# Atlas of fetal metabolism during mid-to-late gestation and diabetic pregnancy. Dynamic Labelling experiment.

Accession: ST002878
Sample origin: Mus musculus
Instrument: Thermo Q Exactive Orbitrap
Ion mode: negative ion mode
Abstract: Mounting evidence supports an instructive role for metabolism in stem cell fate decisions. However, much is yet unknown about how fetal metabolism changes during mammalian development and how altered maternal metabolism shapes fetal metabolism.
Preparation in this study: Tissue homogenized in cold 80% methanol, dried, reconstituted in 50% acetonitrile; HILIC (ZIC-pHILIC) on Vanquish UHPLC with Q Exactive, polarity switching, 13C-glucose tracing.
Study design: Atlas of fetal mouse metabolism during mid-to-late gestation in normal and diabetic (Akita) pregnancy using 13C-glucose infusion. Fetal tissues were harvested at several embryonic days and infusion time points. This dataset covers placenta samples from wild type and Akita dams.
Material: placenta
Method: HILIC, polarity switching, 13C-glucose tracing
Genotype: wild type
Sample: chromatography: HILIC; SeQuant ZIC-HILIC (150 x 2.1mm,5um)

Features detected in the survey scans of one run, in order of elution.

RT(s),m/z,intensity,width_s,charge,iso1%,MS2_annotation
125,240.1234,1.4e7,10,1,12,
125,129.0544,3.1e6,10,-,-,
125,371.2176,1.1e6,13,-,-,
125,196.1332,9.5e5,13,-,-,
125,226.1438,7.6e5,13,-,-,
125,341.2070,7.1e5,13,-,-,
125,360.2382,5.9e5,16,-,-,
125,182.1539,4.3e5,10,-,-,
125,313.1188,3.8e5,13,-,-,
128,226.1077,1.1e7,9,-,-,
128,200.1281,7.4e6,13,1,10,
128,212.1282,6.1e6,13,1,11,
128,216.1231,5.3e6,13,-,-,
128,199.1441,4.7e6,13,-,-,
128,230.1388,3.5e6,9,-,-,
128,242.1389,3.2e6,9,-,-,
128,258.1340,2.3e6,13,1,12,
128,172.0967,2.2e6,13,-,-,
128,198.1125,2.2e6,13,-,-,
128,181.1335,2.1e6,13,-,-,
128,202.1074,2.0e6,13,-,-,
128,135.0438,1.8e6,13,-,-,
128,214.1438,1.8e6,13,-,-,
128,214.1075,1.2e6,13,1,10,
128,228.1232,1.2e6,13,-,-,
128,244.1182,1.2e6,13,-,-,
128,115.0751,1.1e6,13,-,-,
128,158.1173,9.5e5,13,-,-,
128,416.2279,7.8e5,13,-,-,
128,158.0809,7.0e5,13,-,-,
128,185.1284,6.4e5,16,-,-,
128,230.1025,6.1e5,13,-,-,
128,386.2175,5.6e5,13,-,-,
128,327.1917,5.3e5,13,-,-,
128,256.1183,5.3e5,13,-,-,
128,357.2383,4.2e5,10,-,-,
128,167.1177,4.0e5,16,-,-,
128,274.1291,3.4e5,13,-,-,
131,172.9901,1.6e7,13,1,6,
131,246.1339,1.7e6,46,1,11,
134,212.0918,4.5e5,52,-,-,
137,190.0532,4.9e5,36,1,9,
137,148.9996,4.1e5,13,-,-,
141,170.9956,4.5e5,152,-,-,
144,139.0057,3.2e5,164,-,-,
147,188.9851,1.5e6,10,-,-,
154,121.0282,3.9e6,26,1,7,
160,114.9349,7.8e5,13,-,-,
160,123.9007,6.6e5,13,-,-,
160,125.0342,3.8e5,26,1,5,
164,121.0393,3.3e5,17,-,-,
170,186.1123,1.2e7,49,1,10,
170,194.0117,8.9e5,26,1,6,
170,208.0944,3.2e5,49,-,-,
180,202.1074,2.0e6,33,1,9,
183,232.1182,2.6e6,26,1,10,
187,228.1231,4.2e5,39,1,12,
193,172.0967,5.5e6,29,1,8,
193,204.0655,6.5e5,16,1,10,
196,103.0387,1.0e6,19,1,4,
200,212.0013,6.9e6,13,1,8,
200,94.9793,1.3e6,137,-,-,
203,111.0186,1.7e6,16,1,4,
212,189.0328,6.8e5,22,1,5,
212,200.0918,5.3e5,26,1,9,
212,188.0917,4.6e5,26,1,8,
216,218.1025,2.3e6,32,1,10,
219,110.9744,6.3e5,13,-,-,
222,353.0327,9.4e5,16,1,15,
222,189.0030,5.8e5,13,1,6,
229,166.0168,8.9e6,19,1,4,
232,190.0709,5.1e5,22,1,7,
235,158.0810,7.6e5,22,1,7,
235,89.0230,5.0e5,23,-,-,
235,82.9528,3.5e5,13,-,-,
238,181.0494,1.4e6,19,1,9,
238,103.0387,6.4e5,19,1,4,
241,196.0274,1.2e6,16,1,5,
241,178.0167,7.6e5,16,1,5,
245,164.0705,5.9e6,16,1,8,
245,92.0330,3.6e6,10,-,-,
245,111.0186,7.7e5,19,1,4,
245,279.0382,7.4e5,16,1,9,
245,243.0613,6.8e5,19,1,10,
245,160.0602,5.2e5,22,1,6,
245,147.0438,4.5e5,16,1,8,
251,89.0256,7.1e5,19,-,-,
254,89.0230,1.8e8,19,1,0,
254,92.0330,2.2e7,16,-,-,
254,187.0407,1.2e7,20,1,7,
254,90.0263,7.8e6,19,1,14,
254,186.0444,3.2e6,16,1,9,
254,190.0508,2.4e6,20,1,3,C10H8NO3-
254,270.9748,9.8e5,19,-,-,
254,87.0074,6.9e5,19,-,-,
254,189.0544,5.1e5,20,-,-,
257,89.0211,2.1e6,19,-,-,
257,89.0260,8.8e5,16,-,-,
257,130.0858,4.2e5,10,-,-,
260,135.0298,5.4e6,16,1,5,
260,157.0118,5.0e5,20,-,-,
260,188.0916,4.4e5,23,1,8,
267,193.0706,8.7e5,20,1,8,
267,142.0860,3.2e5,20,-,-,
274,152.0009,4.3e6,20,1,3,
280,217.0820,1.6e6,19,1,8,
283,128.0339,1.5e7,16,1,5,
283,160.0602,8.0e5,12,1,7,
287,184.0967,1.8e6,16,1,9,
287,111.0186,1.1e6,16,1,5,
287,159.0762,6.0e5,16,-,-,
287,155.0085,3.8e5,16,1,9,
290,130.0859,1.8e7,32,1,6,
290,116.0703,1.3e7,18,1,5,
290,169.0970,3.3e6,22,1,8,
290,178.0709,1.9e6,15,1,7,
293,267.0728,1.2e7,18,1,11,
293,135.0298,8.5e5,18,-,-,
296,148.0424,8.4e6,15,1,5,
296,126.0183,3.3e5,15,-,-,
298,187.0712,7.6e5,15,1,8,
298,189.0869,3.3e5,15,1,7,
302,146.0445,5.3e6,15,1,5,
302,203.0815,5.0e6,16,1,12,
302,116.0340,8.2e5,15,-,-,
302,74.0234,3.8e5,15,-,-,
305,189.0393,9.4e5,16,1,7,
305,225.0635,4.9e5,13,1,10,
308,124.9901,5.0e6,16,1,2,
312,122.9744,4.4e5,59,-,-,
312,337.0435,3.4e5,16,1,12,
315,163.0600,1.0e6,17,1,5,
318,172.9567,5.3e5,63,-,-,
318,154.9461,3.7e5,63,-,-,
318,242.0774,3.3e5,17,1,12,
322,129.0180,3.2e6,17,1,5,
322,191.0186,2.0e6,20,1,6,
322,372.9696,5.6e5,17,1,13,
322,294.9926,5.3e5,20,1,5,
329,243.0615,1.7e6,17,1,10,
332,151.0248,9.4e6,17,1,5,
335,116.0703,8.7e6,17,1,5,
335,152.9945,6.0e5,16,-,-,
342,187.0965,5.7e5,16,1,8,
348,105.0180,4.7e5,16,-,-,
348,179.0550,3.3e5,16,-,-,
351,114.0547,5.7e6,16,1,5,
351,282.0838,2.1e6,16,1,10,
351,151.0599,3.6e5,16,-,-,
355,254.0333,6.3e5,13,1,8,
358,300.0387,1.6e6,39,1,8,
358,212.0224,7.5e5,13,-,-,
358,170.9957,5.4e5,63,1,3,
358,196.0275,3.7e5,29,1,6,
361,180.0655,6.7e6,13,1,10,
361,94.9793,1.8e6,155,-,-,
361,383.1215,9.8e5,13,-,-,Tyrosine; C9H11NO3 [2M+Na-2H]-
361,226.0382,9.4e5,19,1,6,
361,202.0475,6.9e5,16,1,9,
361,391.1535,6.5e5,16,1,16,
361,166.0168,5.5e5,23,-,-,
361,354.0309,4.3e5,13,-,-,
361,88.0390,3.9e5,16,-,-,
361,784.1482,3.3e5,13,1,36,
365,101.0231,8.4e5,10,-,-,
365,270.0647,6.1e5,16,1,8,
365,341.1708,3.7e5,13,-,-,
371,225.0370,4.2e5,18,-,-,
374,101.0230,1.1e7,15,1,4,
374,222.0974,3.7e6,15,1,8,
374,262.1289,2.6e6,15,1,11,
374,94.9793,2.0e6,12,-,-,
374,169.0970,2.0e6,18,1,8,
374,146.0809,1.0e6,18,1,6,
374,73.0281,9.0e5,15,1,3,
374,544.3070,7.4e5,15,1,25,
374,160.0965,7.2e5,15,1,7,
374,83.0125,4.3e5,15,-,-,
374,283.0291,3.7e5,15,-,-,
374,423.2337,3.3e5,12,1,21,
374,584.3383,3.2e5,12,1,28,
377,158.1174,2.8e6,14,1,7,
377,173.0079,2.0e6,18,1,6,
377,99.0438,7.2e5,14,1,4,
377,163.0234,4.1e5,14,-,-,
377,103.0023,4.0e5,14,-,-,
377,542.3277,3.2e5,15,1,22,
380,173.0919,3.6e6,11,1,7,
380,164.0374,1.6e6,11,-,-,
380,111.0186,1.3e6,14,1,4,
380,287.0514,1.1e6,14,1,9,
380,142.9972,9.3e5,14,1,5,
380,80.9154,4.0e5,15,-,-,
380,78.9175,3.5e5,15,-,-,
382,196.0734,3.5e5,15,-,-,
385,102.0547,3.5e5,15,-,-,
388,135.0285,3.3e7,13,1,4,
388,167.0198,2.7e7,13,1,5,
388,279.0522,4.9e6,13,-,-,
388,335.0488,2.0e6,13,-,-,
388,278.0558,1.2e6,13,-,-,
388,211.0003,8.5e5,13,-,-,
388,325.0939,5.4e5,13,-,-,
388,75.0074,5.2e5,16,-,-,
388,192.9874,3.6e5,10,-,-,
392,239.0027,1.2e6,13,-,-,
392,246.0564,9.8e5,17,1,7,
392,196.0638,5.0e5,17,-,-,
392,134.8933,4.4e5,20,-,-,
392,173.0807,3.9e5,13,-,-,
392,233.1021,3.7e5,13,-,-,
392,316.9801,3.3e5,16,-,-,
395,157.0355,3.7e6,14,-,-,
395,245.0425,3.5e6,14,1,8,
395,226.9955,2.7e6,17,1,6,
395,129.0180,1.7e6,17,1,4,
395,208.9336,1.1e6,14,-,-,
395,217.0474,9.3e5,14,-,-,
395,145.0129,8.6e5,20,1,5,
395,174.0396,8.6e5,14,1,6,
395,165.0392,8.2e5,26,1,5,
395,92.9267,7.9e5,13,-,-,
395,258.9203,7.0e5,14,-,-,
395,181.0706,6.5e5,17,-,-,
395,94.9237,5.7e5,13,-,-,
395,114.0295,5.5e5,14,-,-,
395,312.9076,5.4e5,10,-,-,
395,232.9238,4.7e5,17,-,-,
395,276.9309,4.6e5,14,-,-,
395,99.0074,4.5e5,20,-,-,
395,210.9306,4.2e5,14,-,-,
395,226.0381,4.0e5,14,-,-,
395,330.9182,3.6e5,10,-,-,
395,111.0074,3.5e5,48,-,-,
395,292.0668,3.3e5,14,1,25,
402,139.9832,8.2e5,17,-,-,
402,172.9567,4.7e5,17,-,-,
402,154.9461,3.4e5,13,-,-,
409,242.0333,1.3e7,13,1,6,
409,250.0925,1.1e6,16,1,13,
409,181.0277,6.2e5,16,-,-,
409,87.0073,4.9e5,23,-,-,
412,118.0496,1.3e7,13,1,3,
412,280.1032,4.3e6,13,1,13,
412,160.0603,1.7e6,13,1,6,
412,298.1137,1.4e6,16,1,12,
412,290.0876,1.2e6,13,1,12,
412,286.1233,8.6e5,13,-,-,
412,259.0905,7.7e5,13,-,-,
412,170.9957,5.7e5,45,-,-,
412,449.1378,4.9e5,10,-,-,
412,139.0057,4.1e5,28,-,-,
412,306.0995,4.0e5,10,-,-,
412,74.0234,3.3e5,13,-,-,
415,308.0980,2.3e7,13,1,12,
415,617.2030,1.4e6,13,-,-,
415,87.0074,1.2e6,13,-,-,
415,299.0240,9.1e5,16,-,-,
415,170.0446,8.0e5,13,-,-,
415,496.1466,6.2e5,13,-,-,
415,377.0010,4.9e5,16,-,-,
415,639.1850,4.4e5,13,-,-,
415,119.0336,3.4e5,22,-,-,
418,195.0499,4.2e7,13,1,7,
418,383.0991,2.6e6,13,1,15,
418,177.0393,8.2e5,13,-,-,
418,382.1029,7.1e5,13,-,-,
418,389.1193,5.3e5,13,-,-,
418,230.1024,3.8e5,16,-,-,
421,154.0608,2.0e7,15,1,6,
421,215.0318,1.7e6,22,1,9,
421,331.0710,1.5e6,15,1,12,
421,165.0392,1.1e6,15,1,5,
421,288.1195,8.0e5,15,-,-,
421,176.0429,5.2e5,12,-,-,
421,283.0291,4.5e5,22,1,10,
421,272.0881,3.7e5,15,-,-,
421,361.0061,3.6e5,25,1,15,
425,88.0390,2.6e6,9,-,-,
425,179.0549,7.5e5,19,1,8,
425,113.0231,6.2e5,28,1,8,
425,116.9271,5.3e5,12,-,-,
428,367.1040,5.1e6,18,1,17,
428,130.0496,1.9e6,12,1,5,
428,373.1242,1.9e6,18,1,10,
428,366.1078,1.3e6,18,-,-,
428,387.1640,1.0e6,15,-,-,
428,242.0790,8.8e5,15,-,-,
428,372.1291,5.0e5,18,-,-,
428,277.0580,4.9e5,12,-,-,
430,171.0052,1.5e7,12,1,3,
430,381.1091,3.7e6,15,1,10,
430,256.0948,3.5e6,12,1,8,
430,318.0950,3.0e6,12,1,9,
430,197.0209,2.8e6,12,1,6,
430,130.0608,1.3e6,15,1,4,
430,226.0475,5.9e5,12,-,-,
430,304.0700,4.6e5,15,-,-,
430,152.9945,4.1e5,12,-,-,
430,231.0976,3.9e5,18,-,-,
430,91.0491,3.8e5,12,-,-,
430,506.1231,3.3e5,12,-,-,
433,124.0059,2.3e8,15,1,0,
433,88.0390,1.1e7,12,1,4,
433,125.0054,1.5e6,15,-,-,
433,125.0163,1.0e6,15,-,-,
433,316.0335,3.3e5,18,-,-,
437,249.0212,4.9e6,15,1,4,
437,125.0093,4.8e6,15,-,-,
437,79.9557,1.9e6,15,-,-,
437,124.0010,1.5e6,15,-,-,
437,124.0097,1.2e6,18,1,10,
437,499.0500,1.1e6,16,1,14,
437,124.0121,6.8e5,15,-,-,
437,125.0030,6.2e5,19,-,-,
437,374.0356,5.0e5,12,1,19,
437,749.0787,5.0e5,12,-,-,
437,123.9997,4.9e5,15,-,-,
437,874.0933,4.7e5,12,-,-,
437,624.0644,4.7e5,16,1,17,
437,106.9795,4.2e5,15,-,-,
440,363.0730,1.4e6,13,1,14,
440,300.0387,1.2e6,13,-,-,
440,112.0503,5.2e5,28,-,-,
440,362.0767,3.9e5,13,-,-,
443,175.0236,3.3e7,13,1,7,
443,115.0023,3.3e6,10,1,4,
443,271.0034,2.4e6,13,1,4,
443,359.0417,1.6e6,10,-,-,
443,432.1281,1.0e6,16,1,14,
443,174.0157,7.8e5,16,-,-,
443,241.0110,4.8e5,19,-,-,
443,521.0316,3.8e5,13,-,-,
443,379.0678,3.4e5,28,-,-,
446,292.0579,1.0e6,16,-,-,
446,307.1140,8.4e5,23,1,16,
446,270.0647,5.7e5,23,1,11,
446,335.0943,4.8e5,35,-,-,
446,664.1153,3.3e5,16,1,20,
450,145.0605,2.1e7,16,1,6,
450,195.0499,7.8e6,23,1,6,
450,127.0500,2.7e6,16,1,5,
450,128.0340,1.6e6,16,-,-,
450,131.0449,1.4e6,16,1,4,
450,313.1123,1.0e6,13,-,-,
450,167.0425,8.3e5,16,-,-,
450,299.0239,4.4e5,20,-,-,
453,346.0549,9.0e6,16,1,10,
453,196.0275,4.6e5,13,-,-,
453,377.0010,4.3e5,20,1,12,
453,113.0343,4.0e5,16,-,-,
453,266.0875,3.8e5,16,-,-,
456,376.1004,1.2e6,16,1,13,
459,662.1002,3.1e6,16,1,25,
459,540.0523,3.0e6,16,1,18,
463,218.0660,3.8e5,22,1,8,
463,949.1669,3.2e5,13,1,29,
465,611.1594,1.2e7,16,1,24,
465,324.0928,9.9e6,22,1,12,
465,617.1795,2.3e6,16,1,14,
465,573.1260,2.1e6,16,1,21,
465,579.1462,7.8e5,19,1,13,
465,116.0339,6.1e5,22,-,-,
465,291.0763,5.8e5,25,-,-,
465,308.0415,5.4e5,19,1,10,
465,236.0767,4.6e5,25,1,10,
465,649.1929,4.1e5,16,1,26,
465,286.0428,3.3e5,22,-,-,
472,286.0594,4.0e7,22,1,10,
472,166.0168,1.4e7,22,1,5,
472,292.0797,7.7e6,25,1,2,
472,595.1080,6.7e5,19,1,23,
472,289.0695,6.6e5,25,1,20,
472,161.0442,6.5e5,16,-,-,
472,104.0339,4.7e5,16,-,-,
472,79.9555,3.4e5,12,-,-,
475,102.0547,4.0e6,10,1,10,
475,188.0553,2.3e6,16,1,8,
475,455.0939,5.4e5,12,1,21,
475,231.0613,5.1e5,16,-,-,
475,194.9048,5.0e5,12,-,-,
475,74.0234,4.1e5,19,-,-,
478,214.0476,7.7e6,15,1,5,
478,78.9577,1.1e6,9,-,-,
478,261.0722,8.0e5,12,1,8,
478,308.0979,5.7e5,12,-,-,
478,306.0756,4.4e5,19,1,9,
478,383.0825,4.1e5,12,-,-,
478,420.0335,3.6e5,12,-,-,
478,307.1138,3.4e5,19,1,13,
481,146.0445,4.3e7,16,1,6,
481,128.0340,9.9e6,16,1,6,
481,110.9839,2.6e6,16,-,-,
481,315.0800,1.3e6,13,1,12,
481,168.0265,9.5e5,19,1,6,
481,188.9614,9.3e5,13,-,-,
481,267.0715,7.6e5,16,1,10,
481,266.9393,7.5e5,13,-,-,
481,280.0197,7.4e5,13,-,-,
481,453.1001,4.2e5,16,1,15,
